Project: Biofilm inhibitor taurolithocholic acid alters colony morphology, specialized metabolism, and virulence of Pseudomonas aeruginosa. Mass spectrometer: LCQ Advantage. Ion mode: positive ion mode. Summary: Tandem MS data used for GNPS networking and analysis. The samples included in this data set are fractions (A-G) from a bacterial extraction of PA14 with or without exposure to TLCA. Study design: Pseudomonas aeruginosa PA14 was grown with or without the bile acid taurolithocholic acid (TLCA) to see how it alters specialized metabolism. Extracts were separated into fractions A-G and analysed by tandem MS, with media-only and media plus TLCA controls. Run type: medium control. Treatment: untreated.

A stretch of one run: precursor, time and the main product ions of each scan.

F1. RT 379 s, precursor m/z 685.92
685.89 18, 667.64 6, 467.91 4, 458.70 3, 446.90 5, 445.87 6, 430.77 90, 429.78 100, 428.74 67, 371.85 3, 360.40 15, 359.37 11, 358.41 21, 356.77 12, 355.93 4, 354.78 8, 284.77 3, 269.81 4, 268.67 5, 238.67 4

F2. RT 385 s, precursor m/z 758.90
758.72 3, 740.44 8, 518.62 3, 503.76 25, 502.70 100, 501.92 5, 429.80 21, 428.74 55, 415.71 8, 414.85 3, 359.31 6, 358.44 12, 355.63 6, 354.62 4, 312.56 3, 299.57 17, 298.42 80, 282.63 4, 281.82 4, 280.88 13, 266.89 5

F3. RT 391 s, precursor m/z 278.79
278.87 37, 260.75 14, 250.57 7, 248.01 11, 234.72 3, 232.78 4, 231.88 9, 230.76 5, 222.61 5, 206.72 19, 204.41 100, 202.15 3, 184.49 9, 166.63 56, 165.95 3, 148.79 44, 142.68 4, 139.10 7, 115.62 3, 114.82 4, 106.13 4

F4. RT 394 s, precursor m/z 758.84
740.66 7, 740.01 5, 503.78 12, 502.70 100, 429.82 17, 428.81 38, 414.72 6, 358.47 14, 355.83 3, 354.86 5, 299.54 24, 298.40 81, 297.14 6, 282.64 5, 280.89 14, 266.80 6, 265.58 3

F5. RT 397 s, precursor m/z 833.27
832.92 40, 831.20 8, 815.71 22, 814.57 16, 804.71 13, 703.14 14, 665.01 16, 577.72 9, 576.42 6, 502.73 36, 492.72 13, 429.52 21, 428.66 14, 373.62 7, 359.10 17, 358.25 31, 355.91 34, 354.78 100, 344.72 15, 342.33 9, 299.34 7, 298.35 51, 284.44 22, 282.65 23, 281.83 23, 280.83 14, 268.10 6, 267.07 15

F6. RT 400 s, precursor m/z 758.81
758.60 3, 757.14 5, 740.55 13, 518.85 3, 503.64 25, 502.65 81, 429.76 9, 428.74 55, 414.63 7, 359.44 6, 358.36 20, 354.71 10, 299.56 10, 298.46 100, 297.02 4, 282.35 5, 280.85 17, 266.82 5

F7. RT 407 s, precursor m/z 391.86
278.60 100, 260.38 61, 259.43 10, 166.65 32, 148.84 70, 112.44 7

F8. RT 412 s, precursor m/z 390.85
278.59 75, 260.30 22, 166.61 37, 148.87 100, 112.52 3

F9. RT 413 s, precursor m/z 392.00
279.67 6, 278.62 100, 261.42 4, 260.44 53, 259.80 12, 259.04 4, 167.82 4, 166.63 23, 148.87 75, 112.49 4

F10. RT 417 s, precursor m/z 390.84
278.61 91, 260.48 28, 259.56 6, 166.63 53, 148.85 100, 112.51 5

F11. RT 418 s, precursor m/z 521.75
515.84 5, 504.91 8, 489.77 3, 481.32 3, 443.70 3, 421.41 3, 409.66 100, 395.53 96, 394.77 7, 381.27 3, 377.58 4, 351.36 9, 350.65 5, 337.70 4, 333.49 10, 300.50 7, 299.44 4, 297.59 14, 221.68 7

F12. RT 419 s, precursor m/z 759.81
741.53 24, 686.08 5, 592.42 3, 535.40 3, 519.64 3, 504.77 38, 503.74 95, 502.74 44, 430.74 16, 429.71 28, 428.69 41, 415.70 3, 414.79 5, 360.63 4, 359.23 14, 358.45 19, 357.65 7, 354.87 5, 300.63 26, 299.54 47, 298.53 100, 297.49 8, 294.75 4, 284.68 6, 283.02 8, 281.96 13, 280.86 13, 266.84 7

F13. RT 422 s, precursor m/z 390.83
278.65 97, 260.32 28, 180.36 3, 166.65 48, 148.89 100, 112.62 4

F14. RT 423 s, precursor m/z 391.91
358.62 3, 279.63 4, 278.63 100, 260.38 55, 259.53 5, 258.90 3, 166.66 33, 148.89 71, 112.38 7

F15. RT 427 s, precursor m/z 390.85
278.61 86, 260.42 18, 259.81 4, 166.64 52, 148.86 100, 112.40 5

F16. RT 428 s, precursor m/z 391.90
279.61 3, 278.66 100, 277.86 5, 260.34 64, 258.83 4, 166.66 28, 149.65 6, 148.86 78, 112.52 6

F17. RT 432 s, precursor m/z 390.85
278.62 81, 260.57 14, 259.91 14, 166.64 55, 165.97 4, 148.88 100, 112.59 3

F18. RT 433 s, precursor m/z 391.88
278.65 100, 277.79 4, 260.37 73, 259.02 4, 166.65 28, 148.85 71, 112.46 5

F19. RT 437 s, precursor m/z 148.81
148.87 100, 132.85 1, 130.65 15, 129.65 10, 121.06 1, 118.05 2, 116.56 7, 109.71 3, 106.92 2, 102.52 4, 100.68 2, 72.74 7

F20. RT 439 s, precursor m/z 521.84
521.79 9, 504.42 6, 478.67 3, 409.65 100, 409.01 4, 395.57 53, 381.79 3, 377.50 4, 350.87 6, 349.95 4, 333.60 6, 299.36 3, 297.40 10, 238.52 3, 221.60 4

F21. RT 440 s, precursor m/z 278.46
278.53 100, 263.57 23, 262.78 14, 261.69 8, 260.71 7, 259.58 23, 249.05 8, 246.42 21, 245.53 11, 242.40 70, 233.74 14, 231.53 19, 220.94 22, 219.72 23, 218.76 9, 206.83 32, 204.47 44, 196.09 17, 193.09 13, 188.86 7, 186.76 8, 166.76 23, 164.79 30, 149.20 5, 135.62 8, 134.40 8, 103.54 15

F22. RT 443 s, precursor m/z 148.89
148.84 100, 133.69 3, 130.62 5, 120.55 2, 116.73 7, 106.46 8, 104.91 4, 103.75 2, 102.30 2, 93.79 2, 85.62 1, 72.58 3, 66.97 2

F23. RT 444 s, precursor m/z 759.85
742.58 4, 741.70 15, 741.06 3, 504.63 42, 503.65 100, 502.76 49, 430.88 11, 429.78 42, 428.74 48, 416.66 3, 370.86 6, 360.39 10, 359.55 23, 358.50 9, 357.72 10, 355.80 6, 354.81 5, 327.63 4, 301.68 4, 300.51 16, 299.41 60, 298.39 93, 284.53 5, 283.40 3, 282.73 5, 282.01 16, 280.76 22, 266.74 4

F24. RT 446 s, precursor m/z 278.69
278.95 13, 261.81 5, 260.67 8, 259.98 4, 251.54 9, 250.46 15, 249.55 11, 245.24 3, 242.17 6, 232.10 8, 222.90 4, 220.35 7, 216.56 4, 204.43 100, 200.85 7, 181.38 3, 166.75 15, 148.89 12, 112.55 4

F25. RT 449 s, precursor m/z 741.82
725.58 12, 667.92 100, 650.02 39, 644.89 45, 611.16 28, 578.46 9, 527.55 6, 449.12 8, 382.70 11, 359.85 32, 344.64 53

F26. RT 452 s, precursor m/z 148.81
148.77 100, 130.46 17, 129.57 6, 116.56 5, 115.69 1, 93.05 2, 85.65 2, 72.76 1

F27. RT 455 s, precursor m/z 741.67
725.33 17, 723.13 36, 694.00 43, 657.32 57, 643.27 15, 609.92 31, 578.09 17, 529.73 44, 528.09 100, 516.87 16, 488.92 11, 471.09 19, 467.69 19

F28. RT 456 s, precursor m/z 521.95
521.78 26, 512.79 3, 505.65 7, 502.89 4, 465.68 4, 463.68 5, 409.60 100, 395.51 91, 390.73 20, 377.75 7, 351.14 12, 333.41 9, 301.47 5, 298.94 6, 297.71 11

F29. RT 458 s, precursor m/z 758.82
740.67 14, 503.64 17, 502.68 100, 502.02 4, 429.77 11, 428.79 50, 359.50 5, 358.40 20, 354.77 6, 299.47 11, 298.49 77, 297.20 4, 282.38 9, 280.86 15, 266.73 7, 264.79 6

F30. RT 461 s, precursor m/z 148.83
148.78 100, 146.93 1, 130.67 5, 116.41 1, 110.84 3, 106.83 1, 100.33 2, 72.52 3
